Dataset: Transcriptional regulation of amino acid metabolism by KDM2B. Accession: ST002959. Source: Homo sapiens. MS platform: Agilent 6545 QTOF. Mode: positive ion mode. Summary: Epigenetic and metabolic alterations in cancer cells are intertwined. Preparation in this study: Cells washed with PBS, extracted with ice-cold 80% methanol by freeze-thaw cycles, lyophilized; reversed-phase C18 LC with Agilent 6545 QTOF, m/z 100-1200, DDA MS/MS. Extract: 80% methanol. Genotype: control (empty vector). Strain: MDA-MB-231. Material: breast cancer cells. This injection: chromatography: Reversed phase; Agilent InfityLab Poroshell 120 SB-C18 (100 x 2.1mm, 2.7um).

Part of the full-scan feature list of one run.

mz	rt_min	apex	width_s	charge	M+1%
136.989	0.14	4.7e5	6	-	-
144.997	0.20	2.0e5	9	-	-
136.989	0.48	4.3e5	10	-	-
136.953	0.70	4.1e5	15	-	-
144.997	0.83	1.9e5	9	-	-
125.039	0.96	3.8e5	3	-	-
111.023	0.96	2.7e5	4	-	-
139.018	0.96	2.0e5	3	-	-
302.139	0.96	2.0e5	5	-	-
343.144	0.97	2.7e5	5	2	36
245.081	0.97	2.7e5	4	-	-
246.089	0.97	2.0e5	4	-	-
301.146	0.99	1.1e6	8	2	20
307.652	0.99	9.8e5	6	-	-
174.136	0.99	9.3e5	9	-	-
291.639	0.99	6.4e5	8	2	25
94.104	0.99	5.2e5	8	-	-
287.175	0.99	2.3e5	6	-	-
271.197	1.00	7.8e5	5	1	18
183.141	1.00	4.5e5	8	2	17
216.137	1.00	2.9e5	4	-	-
230.117	1.00	2.6e5	5	-	-
145.607	1.01	1.1e6	7	-	-
102.617	1.01	1.1e6	8	-	-
328.120	1.02	6.5e5	4	1	28
200.765	1.02	4.2e5	8	3	32
325.627	1.02	4.1e5	4	2	38
145.049	1.02	2.8e5	11	-	-
344.946	1.02	2.5e5	3	-	-
344.097	1.02	2.3e5	4	-	-
385.178	1.02	2.1e5	4	1	32
339.087	1.02	1.5e5	3	-	-
216.950	1.03	1.4e6	4	1	12
230.966	1.03	1.3e6	4	1	11
214.988	1.03	1.0e6	4	1	22
248.976	1.03	9.6e5	5	-	-
286.958	1.03	8.4e5	3	-	-
200.973	1.03	7.6e5	4	1	24
140.952	1.03	7.2e5	4	-	-
181.001	1.03	7.2e5	5	-	-
160.045	1.03	6.6e5	3	-	-
174.975	1.03	6.5e5	3	-	-
300.974	1.03	5.5e5	3	-	-
263.941	1.03	5.4e5	4	-	-
156.014	1.03	5.1e5	3	-	-
85.591	1.03	4.5e5	8	-	-
400.938	1.03	4.4e5	3	-	-
176.974	1.03	4.4e5	4	-	-
180.040	1.03	4.3e5	4	-	-
288.955	1.03	4.1e5	3	-	-
277.956	1.03	3.9e5	4	-	-
144.948	1.03	3.9e5	5	-	-
262.992	1.03	3.6e5	3	-	-
414.954	1.03	3.6e5	3	-	-
109.035	1.03	3.3e5	5	-	-
332.963	1.03	3.0e5	3	-	-
348.941	1.03	3.0e5	3	-	-
362.956	1.03	3.0e5	3	-	-
287.958	1.03	2.8e5	3	-	-
346.978	1.03	2.8e5	3	-	-
195.017	1.03	2.7e5	5	-	-
330.930	1.03	2.5e5	3	-	-
90.055	1.03	2.4e5	4	-	-
254.084	1.03	2.1e5	3	-	-
258.927	1.03	2.1e5	3	-	-
401.939	1.03	2.0e5	3	-	-
426.899	1.03	2.0e5	3	-	-
174.638	1.03	1.9e5	8	-	-
182.962	1.03	1.9e5	3	-	-
171.991	1.03	1.8e5	4	-	-
136.602	1.03	1.8e5	6	-	-
92.025	1.03	1.7e5	3	-	-
414.105	1.03	1.7e5	3	-	-
376.972	1.03	1.5e5	3	-	-
254.932	1.03	1.5e5	3	-	-
172.978	1.04	1.3e6	5	-	-
110.009	1.04	1.3e6	5	-	-
114.988	1.04	1.1e6	5	-	-
161.029	1.04	1.0e6	4	-	-
146.030	1.04	1.0e6	5	-	-
125.986	1.04	6.6e5	5	-	-
305.147	1.04	5.5e5	3	-	-
158.012	1.04	3.6e5	4	-	-
311.141	1.04	2.3e5	3	-	-
93.022	1.04	2.2e5	3	-	-
193.019	1.04	1.9e5	3	-	-
112.006	1.04	1.8e5	3	-	-
183.975	1.04	1.7e5	3	-	-
188.040	1.04	1.5e5	3	-	-
282.975	1.05	1.1e6	3	-	-
282.127	1.05	5.8e5	3	-	-
334.914	1.05	5.6e5	3	-	-
266.927	1.05	5.0e5	3	-	-
522.899	1.06	1.2e6	3	-	-
402.901	1.06	7.6e5	3	-	-
225.204	1.06	4.7e5	5	-	-
388.921	1.06	4.7e5	3	-	-
170.957	1.06	4.7e5	4	-	-
356.908	1.08	1.5e6	3	-	-
590.886	1.08	1.4e6	3	-	-
205.957	1.08	1.3e6	3	-	-
952.819	1.08	7.8e5	3	-	-
862.836	1.08	6.6e5	3	-	-
470.889	1.08	5.9e5	3	-	-
156.977	1.08	2.8e5	3	-	-
827.839	1.09	1.4e6	2	-	-
560.870	1.09	1.4e6	3	1	23
492.881	1.09	1.3e6	3	-	-
628.856	1.09	1.2e6	3	-	-
597.871	1.09	1.2e6	2	-	-
699.852	1.09	1.1e6	2	-	-
733.844	1.09	9.9e5	2	-	-
563.878	1.09	9.8e5	2	-	-
406.948	1.09	9.6e5	3	-	-
767.841	1.09	9.3e5	2	-	-
801.834	1.09	9.0e5	2	-	-
542.893	1.09	8.2e5	2	-	-
610.880	1.09	6.7e5	3	-	-
160.180	1.09	4.8e5	7	-	-
643.864	1.09	4.5e5	2	-	-
712.859	1.09	4.1e5	3	-	-
677.857	1.09	4.0e5	2	-	-
394.873	1.09	3.6e5	3	-	-
259.063	1.09	2.6e5	3	-	-
600.283	1.10	1.0e6	5	-	-
258.899	1.10	7.0e5	3	-	-
191.076	1.10	4.7e5	4	-	-
236.071	1.10	2.7e5	4	-	-
193.131	1.11	1.5e6	5	-	-
365.275	1.11	1.3e6	4	-	-
218.186	1.11	7.5e5	5	-	-
251.159	1.11	5.7e5	7	-	-
441.297	1.11	5.4e5	5	-	-
263.146	1.11	3.3e5	5	-	-
185.042	1.11	3.1e5	4	-	-
124.937	1.12	1.0e6	2	-	-
182.902	1.12	7.0e5	2	-	-
246.867	1.12	6.4e5	2	-	-
166.934	1.12	6.3e5	2	-	-
144.952	1.12	5.9e5	3	-	-
293.150	1.12	3.3e5	5	-	-
518.719	1.13	1.2e6	2	-	-
734.510	1.18	7.3e5	3	-	-
672.559	1.18	7.3e5	3	-	-
690.554	1.18	7.2e5	5	-	-
288.768	1.18	6.8e5	3	-	-
648.566	1.18	5.6e5	3	-	-
544.616	1.18	5.5e5	3	-	-
736.509	1.18	5.3e5	3	-	-
706.525	1.18	4.7e5	4	-	-
646.572	1.18	4.4e5	3	-	-
806.446	1.18	4.4e5	3	-	-
680.501	1.18	3.9e5	3	-	-
866.419	1.18	3.9e5	3	-	-
534.646	1.18	3.5e5	3	-	-
670.563	1.18	3.5e5	4	-	-
748.510	1.18	3.2e5	3	-	-
700.581	1.18	2.7e5	5	-	-
864.424	1.18	2.2e5	3	-	-
546.612	1.19	1.5e6	4	-	-
336.833	1.19	1.5e6	2	-	-
574.633	1.19	1.5e6	3	-	-
414.735	1.19	1.4e6	3	-	-
572.636	1.19	1.4e6	5	-	-
504.628	1.19	1.4e6	4	-	-
356.776	1.19	1.3e6	6	-	-
354.779	1.19	1.3e6	4	-	-
524.707	1.19	1.3e6	3	-	-
298.817	1.19	1.3e6	4	-	-
472.694	1.19	1.3e6	5	-	-
618.596	1.19	1.3e6	3	-	-
614.601	1.19	1.2e6	3	-	-
156.877	1.19	1.2e6	5	-	-
550.606	1.19	1.2e6	4	-	-
626.626	1.19	1.2e6	2	-	-
474.691	1.19	1.2e6	3	-	-
114.893	1.19	1.1e6	3	-	-
522.711	1.19	1.1e6	3	-	-
486.657	1.19	1.0e6	4	-	-
530.652	1.19	9.9e5	4	-	-
554.646	1.19	9.8e5	3	-	-
792.469	1.19	9.2e5	3	-	-
412.738	1.19	9.2e5	4	-	-
604.571	1.19	9.2e5	4	-	-
632.596	1.19	9.0e5	5	-	-
470.697	1.19	8.9e5	4	-	-
674.558	1.19	8.8e5	3	-	-
564.586	1.19	8.7e5	3	-	-
676.552	1.19	8.7e5	3	-	-
732.515	1.19	8.6e5	3	-	-
416.731	1.19	8.3e5	3	-	-
582.665	1.19	8.2e5	3	-	-
684.584	1.19	8.2e5	3	-	-
790.471	1.19	7.9e5	3	-	-
630.595	1.19	7.8e5	5	-	-
532.649	1.19	7.6e5	4	-	-
686.583	1.19	7.2e5	3	-	-
240.859	1.19	7.2e5	3	-	-
628.624	1.19	7.1e5	3	-	-
401.913	1.19	6.9e5	3	-	-
